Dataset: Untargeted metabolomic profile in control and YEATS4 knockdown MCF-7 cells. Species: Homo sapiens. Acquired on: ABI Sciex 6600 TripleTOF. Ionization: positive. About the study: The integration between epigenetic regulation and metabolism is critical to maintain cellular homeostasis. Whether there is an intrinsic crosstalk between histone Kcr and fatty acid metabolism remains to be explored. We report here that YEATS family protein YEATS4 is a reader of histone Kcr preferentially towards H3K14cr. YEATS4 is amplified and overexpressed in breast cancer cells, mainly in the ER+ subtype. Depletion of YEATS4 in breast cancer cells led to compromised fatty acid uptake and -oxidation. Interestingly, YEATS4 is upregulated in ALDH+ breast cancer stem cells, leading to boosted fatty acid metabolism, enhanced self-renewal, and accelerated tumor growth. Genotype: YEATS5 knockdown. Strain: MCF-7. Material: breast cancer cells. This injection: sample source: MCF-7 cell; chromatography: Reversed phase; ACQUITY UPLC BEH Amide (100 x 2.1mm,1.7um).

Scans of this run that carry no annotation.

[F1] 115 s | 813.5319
strong (>30%): 184.0834 776.6205
medium (5-30%): 45.9044 61.9081 137.9128 146.1932 147.9982 185.0858 233.1534 258.0508 264.0727 331.0989 361.2991 362.2935 434.3225 482.1551 502.3120 503.3110 541.5101 557.7895 599.0731 669.4585 672.5493 696.4888 712.5248 714.4280 728.5497 754.5342

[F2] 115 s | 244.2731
strong (>30%): 57.0735 62.0607 130.0709
medium (5-30%): 41.0406 43.0582 44.0506 58.0683 71.0868 85.1017 86.0990 97.1033 110.0614 112.0475 114.1023 143.0698 144.0718 158.1866 159.0734 159.9609 160.8829 161.9006 163.1566 168.8821 173.0830 173.7844 174.9666 179.9671 244.2743

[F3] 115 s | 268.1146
strong (>30%): 59.0524 136.0640 223.9836
medium (5-30%): 44.0151 45.0344 45.9882 61.9224 73.0290 81.0491 82.0517 87.0430 93.0677 97.0299 110.0084 119.0364 123.0829 124.0781 130.0645 132.0482 134.0990 140.1016 144.0768 147.1258 165.0613 180.1896 185.2312 198.1354 210.1539

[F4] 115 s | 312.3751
strong (>30%): 55.0573 58.0673 59.0535 60.0828 69.0704 71.0880 81.0693 83.0899 85.1043 93.0731 95.0906 112.0921 122.1026 136.0672 150.0569 164.0788 210.1315 215.2410 217.1317 218.1331 219.2783 219.8905 222.2371 223.7964 232.0967 249.0551 250.1119 254.1286

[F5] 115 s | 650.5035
strong (>30%): 184.0796
medium (5-30%): 650.5043
weak (<5%): 125.0050 312.3812 509.4716

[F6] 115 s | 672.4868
strong (>30%): 184.0777 650.5043
medium (5-30%): 42.9789 86.1003 99.1134 171.1103 187.9205 213.1328 285.0930 427.3450 454.7188 467.4230 489.3908 509.4779 531.3708 547.4719 603.0492 613.4194 648.4879 652.9476 663.5264
weak (<5%): 386.9812 388.2844 390.1337 392.8811 393.0121 395.9960 476.0429

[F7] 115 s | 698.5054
strong (>30%): 698.5005
medium (5-30%): 86.0976 146.9861 184.0777 493.4533 515.4207 557.4808 639.4223 672.4836
weak (<5%): 160.8313 184.8125 266.9213 361.4033 369.1360 417.3864 425.3311 441.7405 450.7924 470.2926 477.4298 484.2002 545.9374 575.0883 634.5842 639.0670 655.4709 656.8533 696.3442

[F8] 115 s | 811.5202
strong (>30%): 184.0796 726.5331
medium (5-30%): 86.0963 125.0019 185.0858 186.0871 262.0554 342.1447 359.2637 383.1589 502.3026 515.4240 628.5483 639.4258 652.4736 669.5749 670.5571 687.4979 698.2776 698.5079 727.4766 731.5306 745.5509 748.7086 752.5320 754.5728 793.5606 809.1317

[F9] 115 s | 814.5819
strong (>30%): 184.0796 811.6401
medium (5-30%): 61.8915 75.9851 176.8454 201.9877 361.2884 362.3015 363.2892 440.1676 493.3878 498.3700 503.3110 527.7681 630.5370 670.5644 673.5993 683.6672 716.4842 726.5710 729.5364 740.4445 753.4884 754.4802 755.4417 756.5468 778.5408 782.5260

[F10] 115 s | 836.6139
strong (>30%): 184.0834
medium (5-30%): 49.9628 185.0667 262.0622 385.2994 526.3387 695.5841 814.6779 818.6217
weak (<5%): 86.1003 87.9752 108.9188 166.2117 185.8840 493.2005 601.5006 606.2493 613.1757 616.3676 624.4537 624.8331 673.5446 704.4933 751.3527 755.5035 777.5490 796.5842 814.4452

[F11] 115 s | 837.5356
strong (>30%): 184.0758 752.5513
medium (5-30%): 86.0963 117.0925 185.0820 262.0713 294.7796 376.3342 380.8159 386.2959 428.8396 436.3223 450.3122 509.0276 526.2904 575.0680 591.2971 678.4995 695.5359 696.4962 696.6038 701.4379 728.5535 776.4835 778.5486 805.4620 819.6152 835.0527

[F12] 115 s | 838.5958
strong (>30%): 184.0758 359.1119 697.6057 705.5568 752.5513 753.5424 758.6163 820.5811
medium (5-30%): 101.1016 185.0877 186.0890 260.0118 262.0668 264.0612 285.2734 309.2148 359.2664 387.3130 399.3451 403.7524 565.5132 609.6971 617.8688 657.9524 667.9503 681.4936 696.6075 764.4725

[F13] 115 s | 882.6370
strong (>30%): 184.0739 838.6670 882.6428
medium (5-30%): 119.9043 204.8178 264.7102 356.3104 364.8633 453.2964 484.3579 532.3626 535.3890 536.7491 562.1794 625.5323 681.4276 697.5240 701.5234 714.4731 741.5731 753.5501 779.5018 780.5302 797.5166 820.5972 847.6243 864.5613 868.2264

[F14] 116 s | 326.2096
strong (>30%): 57.0702 59.0479 81.0742 183.1119 200.1201 210.0252 210.7733 212.9662 215.2426 215.8162 218.1949 218.9450 221.9246 225.1625 227.0878 227.7766 230.8667 233.8165 234.7544 235.1658 238.1363 249.0679 252.1425 253.0941 260.7643 281.1010 298.1134 309.1129

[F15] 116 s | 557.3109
strong (>30%): 159.1192 173.0364 229.0595 247.0647 311.2589 385.2986
medium (5-30%): 84.9240 95.0822 98.9859 107.0900 119.0914 129.0676 133.1013 155.0172 172.1557 183.1309 185.0835 187.1177 211.1571 213.1652 215.1519 217.2058 227.1852 241.1648 293.2536 313.1709 344.3077 367.2826

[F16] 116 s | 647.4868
strong (>30%): 45.0344 117.0953 139.9384 153.8680 184.0811 227.1471 311.2539 385.2903 471.3926 506.4140 580.2280 593.8343 598.3120 629.4493 643.2612 647.4813
medium (5-30%): 338.2533 338.7239 342.2221 342.3937 345.7879 345.8898 399.3892 413.2470 416.0258 416.6537 432.3762 435.2448

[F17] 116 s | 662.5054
strong (>30%): 521.4708
medium (5-30%): 44.0505 184.0792
weak (<5%): 237.2393 647.4849

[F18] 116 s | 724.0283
strong (>30%): 184.0811 523.4914 664.5210 665.4343 724.0186
medium (5-30%): 60.0261 87.1019 117.0634 138.1701 153.8680 389.3866 450.3143 451.3079 478.3475 481.4570 496.2973 521.4676 522.4918 541.4501 552.3450 567.3516 573.2720 582.3525 583.4484 596.4056 608.4196 636.1203 636.9394

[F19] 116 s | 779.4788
strong (>30%): 184.0754 776.6190
medium (5-30%): 102.1328 185.0835 196.9420 648.4758 651.2344 758.6070 774.1458 777.1791
weak (<5%): 86.0949 175.8652 193.0817 339.3087 356.2699 366.1792 442.6588 495.4367 526.3151 538.5403 549.2282 567.0973 572.8245 604.5571 620.5079 624.5368 638.5684 657.2087

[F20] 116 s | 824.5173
strong (>30%): 184.0830 779.5748 806.5856
medium (5-30%): 40.9578 86.0962 185.0740 248.7309 258.0164 274.0907 301.1689 316.8050 327.7059 328.9970 364.7526 395.2405 471.7679 523.9609 549.4720 551.5361 613.2232 641.5123 647.4526 665.5576 678.5091 700.5137 726.5317 765.5165 780.5993

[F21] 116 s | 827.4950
strong (>30%): 184.0792 651.2057 726.5392 742.5172 806.6055 809.6218 824.5941
medium (5-30%): 50.9169 109.1006 204.0518 216.9511 270.9147 277.0652 388.7546 505.3867 579.4361 593.2693 615.5641 666.5586 713.9909 729.5235 758.5916 768.4941 772.7113 791.4859 807.1205 807.5518 824.4366

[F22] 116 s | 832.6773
strong (>30%): 184.0792
weak (<5%): 60.0838 86.1001 98.9845 125.0032 162.9696 168.0700 261.8388 295.1193 320.0099 355.0771 356.0815 402.1182 415.0489 429.0919 446.9684 522.3666 534.2699 568.3698 577.5399 578.2764 622.4594 635.4648 660.9393 710.5215 714.4566 742.5402 830.0228

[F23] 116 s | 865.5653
strong (>30%): 184.0792 832.6323
medium (5-30%): 120.8632 185.0854 331.1290 488.0197 592.0616 595.1844 595.4073 635.3655 642.2066 647.4562 648.6798 651.1806 656.5135 658.2683 658.8021 666.1232 668.9191 673.7986 673.9956 675.2549 726.5165 729.5273 780.5836 821.7151 830.6505 848.4984

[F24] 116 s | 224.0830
strong (>30%): 91.0570 103.0552 135.0345 168.0026
medium (5-30%): 57.0723 58.9972 76.0229 77.0434 86.9983 109.1020 119.0776 120.0873 129.0165 136.0686 137.1066 137.9637 139.1266 140.8459 142.0259 143.1603 144.0850 148.0441 148.9603 151.0741 158.0944 159.8344 165.8112 207.0298

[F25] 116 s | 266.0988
strong (>30%): 136.0621
medium (5-30%): 59.0512 69.0703 120.0888
weak (<5%): 44.0160 45.0362 57.0341 61.0133 73.0276 78.9935 87.0429 100.0486 101.0619 103.0381 111.1165 113.0731 115.0860 119.0393 122.0729 149.0221 150.0567 161.8324 162.0702 162.2098 164.0550 191.2076 203.1535 224.9812

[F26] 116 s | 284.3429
strong (>30%): 284.3408
medium (5-30%): 60.0827 136.0670
weak (<5%): 44.0365 45.0344 54.9895 56.9651 57.0702 58.0639 59.0469 67.0518 71.0879 89.0459 103.0480 109.1020 114.9759 123.0577 124.9875 137.0737 143.9332 152.0586 154.0685 166.0845 171.0511 181.0751 185.0912 194.0534 207.2664

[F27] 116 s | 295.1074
strong (>30%): 284.3431
medium (5-30%): 47.9762 81.0679 85.0121 87.0285 95.0602 102.0206 136.0637 138.0099 142.0410 145.0820 149.0358 154.9262 157.9972 166.9514 178.0751 184.1441 184.8370 185.8453 188.0801 189.1262 189.7955 199.0302 201.0656 217.0422 223.1489 231.9442 276.8150

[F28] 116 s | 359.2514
strong (>30%): 238.2253 296.2140
medium (5-30%): 73.0120 81.0730 85.9280 97.0117 121.0378 130.0738 132.0027 134.0613 165.0610 193.0563 203.1875 235.2176 240.0682 243.0848 246.2525 253.1545 256.1372 262.1777 269.1134 271.0952 279.1887 288.1188 313.2232 314.2288 342.1051 342.2351

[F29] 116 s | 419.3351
strong (>30%): 57.0734 71.0867 81.0692 85.1028 101.8617 115.0528 127.1524 128.0812 133.0900 134.0597 149.0375 167.0495 214.1780 278.0158 293.1910 328.7574 349.0833 359.3109 389.6834 401.9463
medium (5-30%): 268.1621 269.8886 272.3369 273.2212 274.8660 278.1728 279.1934 279.7314

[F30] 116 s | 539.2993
strong (>30%): 123.1201 149.0272 155.0207 173.1362 269.2310 281.0610 282.0538 283.0625 284.0659 293.2392 311.2489 367.3446 385.2958 416.0544 417.0411 418.0520 506.1295
medium (5-30%): 73.0396 75.0020 81.0717 98.9943 133.0722 145.1023 147.0676 154.8860 161.1394 169.1047 171.1265
